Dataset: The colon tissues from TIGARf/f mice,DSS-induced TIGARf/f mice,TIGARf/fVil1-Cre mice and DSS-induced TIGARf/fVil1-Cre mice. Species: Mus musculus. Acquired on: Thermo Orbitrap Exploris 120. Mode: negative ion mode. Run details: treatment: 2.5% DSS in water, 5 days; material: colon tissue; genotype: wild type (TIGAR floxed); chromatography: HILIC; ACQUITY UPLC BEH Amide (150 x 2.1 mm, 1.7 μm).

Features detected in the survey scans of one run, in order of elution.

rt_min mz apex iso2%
4.27 89.0244 7.6e5 -
4.28 245.9867 3.8e5 -
4.29 374.9917 3.0e5 -
4.30 122.9758 3.3e5 -
4.31 120.0316 3.5e5 -
4.33 549.1038 7.4e5 8
4.33 274.0483 3.5e5 -
4.34 119.9470 4.9e5 -
4.34 115.0401 1.8e5 -
4.35 122.9759 3.3e5 -
4.36 87.0087 4.7e5 -
4.36 199.0379 3.0e5 -
4.36 178.0180 1.6e5 -
4.37 85.0043 1.2e6 -
4.37 223.0823 4.8e5 -
4.37 163.0612 4.6e5 -
4.37 122.9757 3.2e5 -
4.37 71.0138 1.5e5 -
4.37 166.0180 1.1e6 4
4.37 89.0244 3.4e5 -
4.38 119.9470 4.6e5 -
4.39 89.0244 3.7e5 -
4.39 99.0088 1.8e5 -
4.40 116.9286 2.9e5 -
4.40 190.0544 1.3e5 -
4.42 120.0316 3.3e5 -
4.42 381.0087 1.8e5 -
4.42 121.9441 1.7e5 -
4.42 116.9725 1.4e5 -
4.44 119.9470 4.7e5 -
4.44 176.0388 1.6e5 -
4.45 116.9286 2.8e5 -
4.45 124.9913 1.7e5 -
4.46 135.9710 1.3e5 -
4.46 246.0884 2.7e5 -
4.47 123.9021 2.2e5 -
4.47 87.0088 6.2e5 -
4.47 112.9856 4.8e5 -
4.47 119.0170 1.8e5 -
4.49 255.0259 6.7e5 -
4.50 79.9572 1.3e5 -
4.51 144.8664 1.1e6 -
4.51 192.8563 8.1e5 -
4.51 146.8635 6.8e5 -
4.51 171.8852 4.5e5 -
4.51 217.8782 4.0e5 -
4.51 120.0316 3.4e5 -
4.51 244.8969 2.0e5 -
4.51 173.8822 1.5e5 -
4.52 136.8917 1.0e6 -
4.52 221.8424 1.0e6 -
4.52 261.8924 9.0e5 -
4.52 259.8161 7.6e5 -
4.52 263.8894 6.1e5 -
4.52 220.8730 4.0e5 -
4.52 247.8922 2.6e5 -
4.52 186.8640 2.3e5 -
4.52 256.8219 1.9e5 -
4.52 258.8191 1.8e5 -
4.52 223.8395 1.6e5 -
4.52 253.8268 1.3e5 -
4.52 169.8343 1.1e6 -
4.52 225.9264 5.4e5 -
4.52 92.9279 4.1e5 -
4.52 171.8308 2.7e5 -
4.52 83.0251 1.7e5 -
4.53 143.8685 1.0e6 -
4.53 193.8541 1.0e6 -
4.53 106.9808 8.9e5 -
4.53 155.8656 8.9e5 -
4.53 299.9629 7.1e5 -
4.53 145.8653 5.9e5 -
4.53 119.9470 5.7e5 -
4.53 161.0092 5.3e5 -
4.53 132.9002 4.8e5 -
4.53 89.0244 4.7e5 -
4.53 326.9938 4.2e5 -
4.53 147.8610 3.6e5 -
4.53 193.8156 3.2e5 -
4.53 175.8284 3.0e5 -
4.53 211.1088 2.4e5 -
4.53 488.0911 2.4e5 -
4.53 206.9746 1.8e5 -
4.53 154.8687 1.5e5 -
4.53 178.8227 1.4e5 -
4.53 186.9246 7.2e5 -
4.53 79.9572 5.4e5 -
4.53 160.9355 3.8e5 -
4.53 171.8887 3.6e5 -
4.53 272.9440 2.3e5 -
4.53 232.9650 2.3e5 -
4.53 173.8856 1.9e5 -
4.53 179.8606 1.8e5 -
4.53 261.9023 1.6e5 -
4.53 292.0132 1.5e5 -
4.53 181.0003 1.2e5 -
4.54 139.9846 8.7e5 -
4.54 159.8452 5.3e5 -
4.54 180.8597 4.6e5 -
4.54 268.8009 4.4e5 -
4.54 262.7839 4.0e5 -
4.54 177.8600 3.3e5 -
4.54 202.8032 2.9e5 -
4.54 270.7980 2.7e5 -
4.54 203.0872 2.7e5 -
4.54 264.7811 2.5e5 -
4.54 266.8040 2.4e5 -
4.54 80.9652 2.3e5 -
4.54 153.0016 2.1e5 -
4.54 260.7869 2.1e5 -
4.54 399.0959 2.0e5 -
4.54 210.8423 1.9e5 -
4.54 152.8837 1.7e5 -
4.54 208.8453 1.6e5 -
4.54 150.8867 1.4e5 -
4.54 284.7749 1.3e5 -
4.54 286.7719 1.2e5 -
4.54 194.9059 6.4e5 -
4.54 151.0261 3.3e5 -
4.54 178.8590 3.2e5 -
4.54 198.9076 2.4e5 -
4.54 247.9221 2.2e5 -
4.54 176.8589 2.1e5 -
4.54 176.8432 1.8e5 -
4.54 177.9030 1.5e5 -
4.54 278.7578 1.3e5 -
4.55 159.9054 7.0e5 -
4.55 116.9286 3.7e5 -
4.55 178.8431 1.4e5 -
4.55 88.0404 1.3e5 -
4.56 129.0193 2.7e5 -
4.56 276.9778 1.8e5 -
4.56 276.9316 1.0e6 -
4.56 112.9225 5.3e5 -
4.56 312.9084 4.3e5 42
4.56 330.9190 3.1e5 46
4.56 232.9246 2.0e5 -
4.56 281.0142 1.6e5 -
4.56 238.9128 1.5e5 -
4.56 182.8565 1.4e5 -
4.56 213.0171 3.3e5 -
4.56 132.8864 3.3e5 -
4.56 258.9210 3.2e5 -
4.56 275.9352 2.8e5 -
4.56 277.9313 1.9e5 -
4.56 241.0014 1.7e5 -
4.57 130.8893 8.2e5 -
4.57 128.8922 7.5e5 -
4.57 197.9579 3.9e5 -
4.57 70.9461 1.3e5 -
4.57 252.9415 1.3e5 -
4.57 180.0336 5.8e5 -
4.57 216.9649 2.7e5 -
4.57 199.9540 2.1e5 -
4.57 200.9511 1.3e5 -
4.58 89.0244 4.0e5 -
4.59 137.9867 3.4e5 -
4.59 99.9258 1.6e5 -
4.60 136.8631 6.9e5 -
4.60 75.0088 2.1e5 -
4.60 128.0354 1.7e5 -
4.60 135.0316 5.5e5 -
4.60 129.0194 2.9e5 -
4.60 126.0309 1.3e5 -
4.61 139.8970 8.7e5 -
4.61 148.8638 5.7e5 -
4.61 194.9059 5.7e5 -
4.61 227.0440 3.1e5 -
4.61 158.8467 2.1e5 -
4.61 86.0247 2.0e5 -
4.61 371.0468 1.9e5 -
4.61 143.8922 1.7e5 -
4.61 229.0411 1.5e5 -
4.61 210.9317 1.3e5 -
4.61 112.9856 1.0e6 -
4.61 159.9054 8.6e5 -
4.61 161.8422 6.3e5 -
4.61 141.8949 5.2e5 -
4.61 262.7839 4.0e5 -
4.61 96.9221 3.8e5 -
4.61 116.9178 3.7e5 -
4.61 202.8032 3.1e5 -
4.61 264.7810 2.8e5 -
4.61 260.7870 2.7e5 -
4.61 191.0673 2.3e5 -
4.61 283.0684 2.0e5 -
4.61 258.0552 1.7e5 -
4.61 330.0690 1.6e5 -
4.61 290.0516 1.5e5 -
4.61 146.0459 1.5e5 -
4.61 108.9020 1.4e5 -
4.62 186.9246 9.1e5 -
4.62 89.0244 6.0e5 -
4.62 192.9586 5.4e5 -
4.62 171.8887 4.7e5 -
4.62 268.8009 4.3e5 -
4.62 173.8856 3.8e5 -
4.62 266.8038 2.8e5 -
4.62 210.8424 2.8e5 -
4.62 270.7981 2.7e5 -
4.62 206.9745 2.3e5 -
4.62 152.8836 1.7e5 -
4.62 212.8392 1.7e5 -
4.62 150.8867 1.6e5 -
4.62 208.8454 1.5e5 -
4.62 176.8260 1.0e6 -
4.62 155.8656 9.8e5 -
4.62 201.8020 7.6e5 -
4.62 119.9470 6.5e5 -
4.62 193.8542 6.0e5 -
4.62 143.8685 5.2e5 -
4.62 198.9076 4.9e5 -
4.62 171.8310 4.3e5 -
4.62 120.0316 3.6e5 -
4.62 145.8653 3.0e5 -
4.62 121.9441 2.9e5 -
4.62 232.9650 2.8e5 -
4.62 193.8156 2.6e5 -
4.62 175.8284 2.4e5 -
4.62 154.8687 2.2e5 -
4.62 83.0250 2.0e5 -
4.62 157.8627 2.0e5 -
4.62 194.9556 1.9e5 -
4.62 147.8610 1.7e5 -
4.62 200.9047 1.4e5 -
4.63 220.8730 3.9e5 -
4.63 118.9926 3.3e5 -
4.63 184.0102 1.4e5 -
4.63 221.8424 1.1e6 -
4.63 259.8161 8.8e5 -
4.63 247.8922 2.3e5 -
4.63 223.8395 2.2e5 -
4.63 186.8641 2.1e5 -
4.63 253.8267 1.9e5 -
4.63 256.8220 1.8e5 -
4.63 265.8864 1.7e5 -
4.63 258.8189 1.7e5 -
4.63 162.9824 1.6e5 -
4.63 297.8691 1.4e5 -
4.63 220.8452 1.3e5 -
4.64 190.8593 1.1e6 -
4.64 144.8664 8.5e5 -
4.64 192.8563 6.8e5 -
4.64 146.8635 6.2e5 -
4.64 164.8358 1.7e5 -
4.64 263.8894 7.8e5 -
4.64 119.9470 6.3e5 -
4.64 171.8852 4.4e5 -
4.64 173.8821 1.5e5 -
4.64 177.9028 1.3e5 -
4.65 217.8782 3.7e5 -
4.65 123.9021 1.6e5 -
4.65 130.9922 1.6e5 -
4.66 214.7831 1.3e5 -
4.66 195.8552 1.1e6 -
4.66 201.8478 3.6e5 -
4.66 244.8971 2.5e5 -
4.66 198.9038 1.7e5 -
4.67 190.0510 1.9e5 -
4.68 524.2993 2.2e5 -
4.68 116.9725 2.0e5 -
4.69 89.0244 4.6e5 -
4.71 152.0023 4.8e5 -
4.71 112.9856 1.1e6 -
4.71 227.0441 2.8e5 30
4.71 86.0247 2.1e5 -
4.71 99.0088 1.4e5 -
4.71 146.0459 1.4e5 -
4.72 189.0669 6.4e5 34
4.72 222.1347 4.0e5 -
4.72 213.0172 3.5e5 37
4.72 129.0194 3.0e5 -
4.72 188.0829 2.7e5 -
4.72 211.9292 2.5e5 -
4.72 70.0298 2.5e5 -
4.72 122.9758 1.6e5 -
4.72 98.0248 1.6e5 -
4.72 177.0405 1.5e5 -
4.72 238.9482 1.3e5 -
4.72 117.0192 1.3e5 -
4.72 112.9225 6.8e5 -
4.72 160.0074 6.2e5 -
4.72 89.0244 4.7e5 -
4.72 244.9850 4.6e5 5
4.72 219.9775 2.7e5 -
4.74 396.2176 2.1e5 -
4.74 255.0258 1.9e5 -
4.75 89.0244 4.3e5 -
4.75 155.8657 1.9e5 -
4.75 167.8372 3.2e5 -
4.75 153.8686 2.6e5 -
4.75 243.8993 1.8e5 -
4.76 162.8390 2.3e5 -
4.76 144.8664 1.9e5 -
4.76 192.8563 1.5e5 -
4.76 169.8341 4.3e5 -
4.76 190.8592 2.5e5 -
4.77 175.8284 2.0e5 -
4.77 146.8635 1.5e5 -
4.77 134.8947 7.0e5 -
4.77 163.8403 4.2e5 -
4.77 201.8478 2.7e5 -
4.77 160.8420 2.4e5 -
4.77 136.8917 2.3e5 -
4.78 165.8374 4.4e5 -
4.78 195.8552 8.3e5 -
4.78 176.8260 8.1e5 -
4.78 173.8314 5.3e5 -
4.80 89.0244 4.3e5 -
4.81 116.9286 3.2e5 -
4.83 119.9470 5.4e5 -
4.83 116.9285 3.3e5 -
4.83 214.7831 1.3e5 -
4.84 233.0778 1.3e5 -
4.85 89.0244 4.0e5 -
4.85 374.9917 2.4e5 -
4.86 119.0170 2.2e5 -
4.89 120.0316 3.5e5 -
4.90 89.0244 4.6e5 -
4.90 116.9286 3.8e5 -
4.91 87.0451 3.5e5 -
4.91 116.9725 2.2e5 -
4.91 189.0670 3.8e5 -
4.93 381.0087 2.7e5 -
4.93 119.9470 4.5e5 -
4.93 463.0119 1.7e5 -
4.94 242.0783 9.7e5 -
4.94 119.0170 2.4e5 -
4.94 188.0829 1.9e5 -
4.94 109.0408 1.7e5 -
4.95 158.9391 5.3e5 -
4.95 283.0285 1.2e5 -
4.97 185.0431 6.0e5 -
4.97 261.0293 2.0e5 -
4.99 299.0061 6.0e5 -
4.99 143.9915 3.2e5 -
4.99 305.0231 2.5e5 -
4.99 223.0200 2.1e5 -
5.00 243.0623 2.7e5 -
5.01 171.9470 1.1e6 -
5.01 188.9115 1.5e5 -
5.01 127.9571 1.3e5 -
5.02 176.8433 1.2e5 -
5.03 257.9837 2.4e5 -
5.03 359.0266 2.4e5 -
5.03 277.0242 1.1e6 -
5.03 115.0207 7.4e5 -
5.03 93.0207 2.6e5 -
5.03 395.0543 2.0e5 -
5.03 419.0477 1.5e5 -
5.04 87.0088 9.5e5 -
5.04 71.0139 6.9e5 -
5.04 217.0118 5.9e5 -
5.04 307.0347 5.0e5 -
5.04 313.0516 3.6e5 -
5.04 389.0373 3.2e5 -
5.04 114.0244 2.1e5 -
5.04 225.9574 2.0e5 -
5.04 174.9625 1.9e5 -
5.04 501.0511 1.5e5 -
5.04 425.0650 1.5e5 -
5.04 155.9520 3.2e5 -
5.04 205.9632 1.8e5 -
5.05 146.9831 3.7e5 -
5.05 172.8304 3.3e5 -
5.05 203.0872 2.9e5 -
5.05 99.9258 2.9e5 -
5.05 171.0150 2.8e5 -
5.05 241.9736 2.1e5 -
5.05 261.0466 1.8e5 -
5.05 222.0160 1.3e5 -
5.05 199.9783 3.5e5 -
5.05 204.9652 1.8e5 -
5.05 189.9759 1.5e5 -
5.05 148.9801 1.4e5 -
5.06 112.9856 1.1e6 -
5.06 329.0166 2.5e5 -
5.06 236.0789 1.4e5 -
5.06 103.0401 7.9e5 -
5.06 73.0295 4.7e5 -
5.06 75.0088 1.8e5 -
5.07 184.0615 3.3e5 -
5.07 83.0251 2.5e5 -
5.08 98.0246 2.1e5 -
5.08 154.0510 9.5e5 -
5.08 110.0612 2.3e5 -
5.08 264.0980 1.3e5 -
5.08 376.0856 8.3e5 -
5.09 119.0350 2.3e5 -
5.09 312.1301 2.5e5 -
5.09 124.0404 1.8e5 -
5.10 222.0983 7.4e5 -
5.10 245.0860 5.2e5 -
5.10 258.0750 4.7e5 32
5.10 164.0717 4.1e5 -
5.10 285.0941 2.1e5 -
5.10 152.0717 2.0e5 -
5.10 263.0967 9.1e5 -
5.10 120.0316 3.6e5 -
5.10 348.1041 1.9e5 -
